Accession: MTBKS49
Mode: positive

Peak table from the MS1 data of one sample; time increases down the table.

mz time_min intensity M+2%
483.956 1.30 8.1e1 -
672.000 1.30 7.5e1 -
281.051 1.30 7.1e1 -
400.004 1.30 4.7e1 -
446.001 1.30 3.9e1 -
299.076 1.30 3.8e1 -
132.050 1.30 3.7e1 -
131.092 1.31 1.1e2 -
297.083 1.31 9.1e1 -
118.033 1.31 8.4e1 -
645.169 1.31 7.7e1 -
124.040 1.32 8.0e1 -
451.040 1.33 3.7e1 -
263.015 1.34 8.6e1 -
128.951 1.34 3.9e1 -
261.056 1.35 5.0e1 -
310.968 1.36 3.8e1 -
473.008 1.37 5.7e1 -
456.990 1.38 7.6e1 -
158.963 1.38 5.4e1 -
452.995 1.38 4.6e1 -
298.092 1.38 4.2e1 -
133.033 1.39 1.3e2 -
119.016 1.39 4.1e1 -
384.978 1.40 4.4e1 -
100.508 1.40 3.7e1 -
137.027 1.40 3.6e1 -
454.996 1.40 1.8e2 -
487.023 1.40 1.1e2 -
115.965 1.40 1.0e2 -
456.995 1.40 8.6e1 -
147.942 1.40 5.3e1 -
104.054 1.40 5.2e1 -
382.978 1.40 4.9e1 -
149.936 1.40 3.9e1 -
394.982 1.41 5.8e1 -
139.990 1.41 5.6e1 -
201.958 1.41 5.3e1 -
117.962 1.41 5.0e1 -
424.973 1.41 4.8e1 -
